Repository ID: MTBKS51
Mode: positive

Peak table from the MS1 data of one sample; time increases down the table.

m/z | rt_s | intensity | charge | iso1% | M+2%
543.434 | 976 | 8.6e1 | - | - | -
746.531 | 976 | 7.7e1 | - | - | -
665.631 | 976 | 6.6e1 | - | - | -
715.551 | 976 | 4.0e1 | - | - | -
458.345 | 976 | 3.8e1 | - | - | -
412.369 | 976 | 3.8e1 | - | - | -
596.582 | 976 | 1.3e2 | - | - | -
466.409 | 976 | 1.3e2 | - | - | -
658.486 | 976 | 1.3e2 | 1 | 63 | -
492.432 | 976 | 1.2e2 | - | - | -
630.172 | 976 | 1.0e2 | - | - | -
447.352 | 976 | 9.5e1 | - | - | -
463.385 | 976 | 9.3e1 | - | - | -
273.162 | 976 | 7.9e1 | - | - | -
575.401 | 976 | 7.5e1 | - | - | -
462.385 | 976 | 7.3e1 | - | - | -
663.631 | 976 | 6.5e1 | - | - | -
371.092 | 976 | 6.2e1 | - | - | -
633.134 | 976 | 4.5e1 | - | - | -
403.290 | 976 | 4.1e1 | - | - | -
551.517 | 977 | 1.4e2 | - | - | -
629.174 | 977 | 1.3e2 | - | - | -
487.357 | 977 | 9.8e1 | - | - | -
670.570 | 977 | 9.0e1 | - | - | -
642.188 | 977 | 8.5e1 | - | - | -
559.476 | 977 | 8.2e1 | - | - | -
501.397 | 977 | 7.3e1 | - | - | -
671.546 | 977 | 7.2e1 | - | - | -
533.352 | 977 | 6.5e1 | - | - | -
704.664 | 977 | 6.2e1 | - | - | -
103.957 | 977 | 5.5e1 | - | - | -
381.312 | 977 | 4.5e1 | - | - | -
494.798 | 977 | 3.8e1 | - | - | -
542.423 | 977 | 1.4e2 | - | - | -
478.418 | 977 | 1.1e2 | - | - | -
587.483 | 977 | 1.1e2 | - | - | -
557.433 | 977 | 9.7e1 | - | - | -
676.629 | 977 | 8.9e1 | - | - | -
477.390 | 977 | 8.9e1 | - | - | -
624.617 | 977 | 8.7e1 | - | - | -
473.348 | 977 | 8.5e1 | - | - | -
555.547 | 977 | 8.2e1 | - | - | -
336.301 | 977 | 6.9e1 | - | - | -
486.483 | 977 | 4.5e1 | - | - | -
689.634 | 977 | 4.5e1 | - | - | -
760.541 | 977 | 3.3e1 | - | - | -
452.400 | 978 | 1.2e2 | - | - | -
491.396 | 978 | 1.1e2 | - | - | -
628.550 | 978 | 1.1e2 | - | - | -
561.483 | 978 | 1.1e2 | - | - | -
505.430 | 978 | 9.6e1 | - | - | -
609.582 | 978 | 8.9e1 | - | - | -
146.980 | 978 | 8.7e1 | - | - | -
468.442 | 978 | 7.8e1 | - | - | -
569.565 | 978 | 7.7e1 | - | - | -
631.571 | 978 | 6.5e1 | - | - | -
143.958 | 978 | 5.9e1 | - | - | -
688.489 | 978 | 5.1e1 | - | - | -
662.625 | 978 | 1.1e2 | - | - | -
435.352 | 978 | 8.5e1 | - | - | -
502.406 | 978 | 7.4e1 | - | - | -
655.545 | 978 | 7.0e1 | - | - | -
672.613 | 978 | 7.0e1 | - | - | -
637.617 | 978 | 6.7e1 | - | - | -
429.310 | 978 | 6.1e1 | - | - | -
408.341 | 978 | 5.9e1 | - | - | -
663.447 | 978 | 5.7e1 | - | - | -
708.473 | 978 | 4.7e1 | - | - | -
393.301 | 978 | 4.5e1 | - | - | -
612.503 | 979 | 1.1e2 | - | - | -
544.456 | 979 | 1.0e2 | - | - | -
617.446 | 979 | 7.2e1 | - | - | -
500.392 | 979 | 4.7e1 | - | - | -
438.368 | 979 | 1.3e2 | - | - | -
595.575 | 979 | 9.4e1 | - | - | -
676.640 | 979 | 9.1e1 | - | - | -
425.357 | 979 | 8.8e1 | - | - | -
380.318 | 979 | 8.6e1 | - | - | -
674.627 | 979 | 8.5e1 | - | - | -
475.380 | 979 | 8.4e1 | - | - | -
453.396 | 979 | 8.3e1 | - | - | -
484.471 | 979 | 6.9e1 | - | - | -
514.414 | 979 | 6.0e1 | - | - | -
703.513 | 979 | 5.8e1 | - | - | -
747.533 | 979 | 5.8e1 | - | - | -
353.285 | 979 | 5.5e1 | - | - | -
313.232 | 979 | 5.4e1 | - | - | -
673.614 | 979 | 5.3e1 | - | - | -
553.410 | 979 | 4.8e1 | - | - | -
381.305 | 979 | 4.6e1 | - | - | -
529.407 | 980 | 1.3e2 | - | - | -
465.392 | 980 | 1.1e2 | - | - | -
495.448 | 980 | 1.1e2 | - | - | -
584.478 | 980 | 1.1e2 | - | - | -
511.478 | 980 | 9.5e1 | - | - | -
517.422 | 980 | 9.3e1 | - | - | -
516.431 | 980 | 8.9e1 | - | - | -
476.395 | 980 | 7.5e1 | - | - | -
609.273 | 980 | 6.8e1 | - | - | -
486.379 | 980 | 6.1e1 | - | - | -
427.378 | 980 | 5.5e1 | - | - | -
409.350 | 980 | 5.2e1 | - | - | -
611.500 | 980 | 4.8e1 | - | - | -
577.522 | 980 | 1.3e2 | - | - | -
634.602 | 980 | 1.3e2 | - | - | -
603.534 | 980 | 1.1e2 | - | - | -
595.565 | 980 | 1.0e2 | - | - | -
513.393 | 980 | 9.8e1 | - | - | -
497.460 | 980 | 8.5e1 | - | - | -
436.370 | 980 | 8.1e1 | - | - | -
583.573 | 980 | 7.4e1 | - | - | -
483.451 | 980 | 6.7e1 | - | - | -
394.325 | 980 | 4.9e1 | - | - | -
182.964 | 980 | 4.2e1 | - | - | -
935.675 | 980 | 3.9e1 | - | - | -
445.311 | 981 | 1.4e2 | - | - | -
571.451 | 981 | 1.3e2 | - | - | -
467.408 | 981 | 9.0e1 | - | - | -
449.369 | 981 | 8.0e1 | - | - | -
515.410 | 981 | 7.1e1 | - | - | -
597.470 | 981 | 6.6e1 | - | - | -
686.617 | 981 | 6.2e1 | - | - | -
291.244 | 981 | 5.5e1 | - | - | -
186.978 | 981 | 4.2e1 | - | - | -
494.444 | 981 | 1.3e2 | - | - | -
591.544 | 981 | 1.2e2 | - | - | -
920.654 | 981 | 1.0e2 | 1 | 73 | -
631.562 | 981 | 8.8e1 | - | - | -
422.356 | 981 | 7.1e1 | - | - | -
555.539 | 981 | 6.8e1 | - | - | -
583.581 | 981 | 6.6e1 | - | - | -
669.583 | 981 | 6.5e1 | - | - | -
969.631 | 981 | 5.2e1 | - | - | -
751.480 | 981 | 4.1e1 | - | - | -
601.485 | 982 | 1.2e2 | - | - | -
926.578 | 982 | 1.1e2 | - | - | -
621.575 | 982 | 1.1e2 | - | - | -
925.616 | 982 | 1.0e2 | - | - | -
617.544 | 982 | 8.4e1 | - | - | -
649.613 | 982 | 6.9e1 | - | - | -
645.590 | 982 | 5.6e1 | - | - | -
597.586 | 982 | 5.3e1 | - | - | -
542.541 | 982 | 5.2e1 | - | - | -
666.661 | 982 | 5.0e1 | - | - | -
363.279 | 982 | 4.9e1 | - | - | -
369.313 | 982 | 4.4e1 | - | - | -
881.584 | 982 | 1.3e2 | - | - | -
517.416 | 982 | 1.0e2 | - | - | -
455.379 | 982 | 9.8e1 | - | - | -
625.501 | 982 | 7.7e1 | - | - | -
433.343 | 982 | 6.7e1 | - | - | -
696.585 | 982 | 6.7e1 | - | - | -
457.330 | 982 | 5.2e1 | - | - | -
890.642 | 982 | 5.2e1 | - | - | -
527.515 | 982 | 5.1e1 | - | - | -
411.347 | 983 | 7.1e1 | - | - | -
686.627 | 983 | 6.8e1 | - | - | -
470.453 | 983 | 6.4e1 | - | - | -
927.561 | 983 | 6.0e1 | - | - | -
541.532 | 983 | 5.8e1 | - | - | -
597.600 | 983 | 5.2e1 | - | - | -
702.664 | 983 | 4.7e1 | - | - | -
934.679 | 983 | 4.3e1 | - | - | -
611.612 | 983 | 4.2e1 | - | - | -
420.353 | 983 | 4.1e1 | - | - | -
477.390 | 983 | 9.0e1 | - | - | -
377.290 | 983 | 8.0e1 | - | - | -
516.437 | 983 | 7.5e1 | - | - | -
394.335 | 983 | 6.2e1 | - | - | -
469.436 | 983 | 5.7e1 | - | - | -
474.385 | 983 | 5.6e1 | - | - | -
527.522 | 983 | 5.2e1 | - | - | -
215.121 | 983 | 3.4e1 | - | - | -
498.388 | 984 | 1.3e2 | - | - | -
563.499 | 984 | 1.3e2 | - | - | -
438.373 | 984 | 1.3e2 | - | - | -
610.601 | 984 | 1.1e2 | - | - | -
626.526 | 984 | 9.4e1 | - | - | -
585.480 | 984 | 9.3e1 | - | - | -
505.424 | 984 | 9.0e1 | - | - | -
502.407 | 984 | 8.1e1 | - | - | -
625.611 | 984 | 6.7e1 | - | - | -
448.365 | 984 | 6.4e1 | - | - | -
663.622 | 984 | 5.9e1 | - | - | -
727.574 | 984 | 4.2e1 | - | - | -
565.532 | 984 | 1.2e2 | - | - | -
650.629 | 984 | 1.1e2 | - | - | -
627.520 | 984 | 8.4e1 | - | - | -
569.558 | 984 | 8.2e1 | - | - | -
635.589 | 984 | 7.7e1 | - | - | -
425.362 | 984 | 7.3e1 | - | - | -
690.655 | 984 | 6.8e1 | - | - | -
446.334 | 984 | 5.9e1 | - | - | -
429.307 | 984 | 5.9e1 | - | - | -
368.298 | 984 | 5.3e1 | - | - | -
897.568 | 984 | 5.2e1 | - | - | -
611.172 | 984 | 4.4e1 | - | - | -
593.557 | 985 | 1.2e2 | - | - | -
575.504 | 985 | 1.2e2 | - | - | -
644.584 | 985 | 9.8e1 | - | - | -
481.427 | 985 | 9.0e1 | - | - | -
540.419 | 985 | 7.8e1 | - | - | -
882.598 | 985 | 6.8e1 | 1 | 58 | -
427.366 | 985 | 6.0e1 | - | - | -
480.434 | 985 | 1.2e2 | - | - | -
605.552 | 985 | 1.2e2 | - | - | -
670.554 | 985 | 1.1e2 | - | - | -
465.398 | 985 | 9.7e1 | - | - | -
688.646 | 985 | 6.5e1 | - | - | -
692.673 | 985 | 6.3e1 | - | - | -
397.327 | 985 | 6.0e1 | - | - | -
691.640 | 985 | 5.7e1 | - | - | -
102.072 | 985 | 5.0e1 | - | - | -
556.553 | 985 | 5.0e1 | - | - | -
542.415 | 986 | 1.3e2 | - | - | -
648.616 | 986 | 1.2e2 | - | - | -
518.448 | 986 | 1.1e2 | - | - | -
455.369 | 986 | 9.6e1 | - | - | -
503.412 | 986 | 9.2e1 | - | - | -
543.426 | 986 | 8.9e1 | - | - | -
652.638 | 986 | 8.0e1 | - | - | -
802.589 | 986 | 7.9e1 | - | - | -
703.524 | 986 | 6.7e1 | - | - | -
476.402 | 986 | 5.8e1 | - | - | -
313.235 | 986 | 5.7e1 | - | - | -
570.577 | 986 | 4.4e1 | - | - | -
694.691 | 986 | 3.6e1 | - | - | -
586.475 | 986 | 1.4e2 | - | - | -
833.602 | 986 | 1.3e2 | 1 | 51 | -
539.515 | 986 | 1.2e2 | - | - | -
571.457 | 986 | 1.1e2 | - | - | -
619.562 | 986 | 1.1e2 | - | - | -
443.324 | 986 | 9.1e1 | - | - | -
674.624 | 986 | 8.5e1 | - | - | -
449.368 | 986 | 8.5e1 | - | - | -
583.566 | 986 | 8.3e1 | - | - | -
641.522 | 986 | 8.2e1 | - | - | -
355.289 | 986 | 5.3e1 | - | - | -
659.609 | 986 | 4.1e1 | - | - | -
735.379 | 986 | 3.8e1 | - | - | -
615.494 | 987 | 1.3e2 | - | - | -
589.524 | 987 | 1.1e2 | - | - | -
559.462 | 987 | 9.9e1 | - | - | -
519.441 | 987 | 9.6e1 | - | - | -
490.414 | 987 | 8.7e1 | - | - | -
513.400 | 987 | 8.4e1 | - | - | -
690.647 | 987 | 7.7e1 | - | - | -
497.469 | 987 | 7.0e1 | - | - | -
853.533 | 987 | 5.3e1 | - | - | -
772.581 | 987 | 4.9e1 | - | - | -
540.526 | 987 | 1.3e2 | - | - | -
595.565 | 987 | 1.3e2 | - | - | -
603.538 | 987 | 9.6e1 | - | - | -
366.305 | 987 | 8.9e1 | - | - | -
617.556 | 987 | 8.9e1 | - | - | -
441.353 | 988 | 1.2e2 | - | - | -
579.539 | 988 | 1.2e2 | - | - | -
613.507 | 988 | 1.0e2 | - | - | -
704.668 | 988 | 5.4e1 | - | - | -
630.454 | 988 | 5.3e1 | - | - | -
795.524 | 988 | 4.9e1 | - | - | -
338.332 | 988 | 4.4e1 | - | - | -
378.299 | 988 | 3.5e1 | - | - | -
636.612 | 988 | 1.4e2 | - | - | -
561.488 | 988 | 1.0e2 | - | - | -
624.614 | 988 | 9.9e1 | - | - | -
599.493 | 988 | 9.0e1 | - | - | -
758.567 | 988 | 8.0e1 | - | - | -
794.546 | 988 | 7.7e1 | - | - | -
501.395 | 988 | 7.7e1 | - | - | -
641.539 | 988 | 6.3e1 | - | - | -
583.580 | 988 | 6.1e1 | - | - | -
355.284 | 988 | 5.8e1 | - | - | -
352.298 | 988 | 5.2e1 | - | - | -
702.523 | 989 | 1.4e2 | - | - | -
357.252 | 989 | 1.3e2 | - | - | -
591.540 | 989 | 1.2e2 | - | - | -
607.564 | 989 | 1.1e2 | - | - | -
657.535 | 989 | 1.1e2 | - | - | -
525.496 | 989 | 1.1e2 | - | - | -
790.572 | 989 | 1.0e2 | 1 | 50 | -
684.576 | 989 | 9.9e1 | - | - | -
481.420 | 989 | 9.5e1 | - | - | -
479.412 | 989 | 9.4e1 | - | - | -
671.552 | 989 | 9.3e1 | - | - | -
533.465 | 989 | 8.2e1 | - | - | -
516.427 | 989 | 8.1e1 | - | - | -
415.296 | 989 | 8.0e1 | - | - | -
569.565 | 989 | 7.1e1 | - | - | -
354.285 | 989 | 6.9e1 | - | - | -
408.350 | 989 | 6.1e1 | - | - | -
533.348 | 989 | 4.8e1 | - | - | -
420.339 | 989 | 4.6e1 | - | - | -
403.291 | 989 | 4.5e1 | - | - | -
544.456 | 989 | 9.3e1 | - | - | -
555.437 | 989 | 7.5e1 | - | - | -
765.481 | 989 | 7.1e1 | - | - | -
476.394 | 989 | 6.9e1 | - | - | -
871.538 | 989 | 4.5e1 | - | - | -
444.334 | 989 | 4.0e1 | - | - | -
398.344 | 989 | 3.8e1 | - | - | -
322.291 | 989 | 3.5e1 | - | - | -
746.544 | 990 | 1.0e2 | - | - | -
633.576 | 990 | 1.0e2 | - | - | -
539.508 | 990 | 9.5e1 | - | - | -
453.390 | 990 | 9.0e1 | - | - | -
273.161 | 990 | 8.5e1 | - | - | -
467.411 | 990 | 8.4e1 | - | - | -
477.396 | 990 | 8.3e1 | - | - | -
640.535 | 990 | 7.9e1 | - | - | -
678.647 | 990 | 7.4e1 | - | - | -
597.462 | 990 | 5.9e1 | - | - | -
747.536 | 990 | 5.8e1 | - | - | -
457.336 | 990 | 5.7e1 | - | - | -
683.524 | 990 | 5.5e1 | - | - | -
142.097 | 990 | 4.4e1 | - | - | -
557.429 | 990 | 9.9e1 | - | - | -
531.438 | 990 | 9.7e1 | - | - | -
517.426 | 990 | 9.0e1 | - | - | -
751.503 | 990 | 7.5e1 | - | - | -
489.323 | 990 | 6.5e1 | - | - | -
649.624 | 990 | 6.1e1 | - | - | -
474.379 | 990 | 5.5e1 | - | - | -
460.369 | 990 | 5.4e1 | - | - | -
634.589 | 991 | 1.4e2 | - | - | -
705.486 | 991 | 1.3e2 | - | - | -
498.381 | 991 | 1.2e2 | - | - | -
466.412 | 991 | 1.1e2 | - | - | -
589.518 | 991 | 1.1e2 | - | - | -
504.430 | 991 | 1.1e2 | - | - | -
660.614 | 991 | 8.7e1 | - | - | -
659.501 | 991 | 8.2e1 | - | - | -
664.648 | 991 | 7.5e1 | - | - | -
706.500 | 991 | 7.1e1 | - | - | -
721.465 | 991 | 6.7e1 | - | - | -
511.486 | 991 | 6.6e1 | - | - | -
660.473 | 991 | 5.5e1 | - | - | -
584.587 | 991 | 4.4e1 | - | - | -
637.519 | 991 | 4.1e1 | - | - | -
335.271 | 991 | 1.3e2 | - | - | -
543.418 | 991 | 9.1e1 | - | - | -
367.304 | 991 | 8.0e1 | - | - | -
499.389 | 991 | 7.8e1 | - | - | -
707.472 | 991 | 7.1e1 | - | - | -
672.504 | 991 | 6.6e1 | - | - | -
565.527 | 992 | 1.3e2 | - | - | -
410.335 | 992 | 1.2e2 | - | - | -
581.551 | 992 | 1.1e2 | - | - | -
616.446 | 992 | 9.3e1 | - | - | -
380.317 | 992 | 8.6e1 | - | - | -
635.603 | 992 | 7.8e1 | - | - | -
435.353 | 992 | 7.2e1 | - | - | -
541.420 | 992 | 7.0e1 | - | - | -
713.579 | 992 | 6.3e1 | - | - | -
467.338 | 992 | 6.1e1 | - | - | -
924.230 | 992 | 5.6e1 | - | - | -
645.479 | 992 | 5.4e1 | - | - | -
389.273 | 992 | 4.5e1 | - | - | -
645.600 | 992 | 4.3e1 | - | - | -
363.287 | 992 | 3.7e1 | - | - | -
598.502 | 992 | 1.2e2 | - | - | -
661.466 | 992 | 1.2e2 | - | - | -
519.448 | 992 | 9.2e1 | - | - | -
698.574 | 992 | 9.1e1 | - | - | -
377.295 | 992 | 6.2e1 | - | - | -
663.450 | 992 | 6.1e1 | - | - | -
715.564 | 992 | 5.9e1 | - | - | -
368.300 | 992 | 5.2e1 | - | - | -
635.408 | 992 | 4.9e1 | - | - | -
735.432 | 993 | 1.3e2 | - | - | -
626.507 | 993 | 1.1e2 | - | - | -
455.378 | 993 | 9.8e1 | - | - | -
503.405 | 993 | 8.1e1 | - | - | -
659.493 | 993 | 6.9e1 | - | - | -
453.323 | 993 | 6.7e1 | - | - | -
925.233 | 993 | 6.2e1 | - | - | -
706.675 | 993 | 5.2e1 | - | - | -
513.498 | 993 | 4.9e1 | - | - | -
670.563 | 993 | 1.4e2 | - | - | -
560.484 | 993 | 1.3e2 | - | - | -
601.492 | 993 | 1.2e2 | - | - | -
452.396 | 993 | 1.2e2 | - | - | -
561.500 | 993 | 9.2e1 | - | - | -
367.298 | 993 | 7.5e1 | - | - | -
429.305 | 993 | 5.8e1 | - | - | -
617.447 | 994 | 1.4e2 | - | - | -
556.432 | 994 | 1.4e2 | - | - | -
625.179 | 994 | 1.4e2 | - | - | -
545.454 | 994 | 9.1e1 | - | - | -
423.345 | 994 | 8.1e1 | - | - | -
703.528 | 994 | 7.9e1 | - | - | -
533.357 | 994 | 6.0e1 | - | - | -
471.346 | 994 | 5.0e1 | - | - | -
655.190 | 994 | 3.6e1 | - | - | -
756.588 | 994 | 3.5e1 | - | - | -
642.555 | 994 | 1.1e2 | - | - | -
478.412 | 994 | 8.9e1 | - | - | -
488.390 | 994 | 7.1e1 | - | - | -
467.418 | 994 | 6.6e1 | - | - | -
644.463 | 994 | 6.3e1 | - | - | -
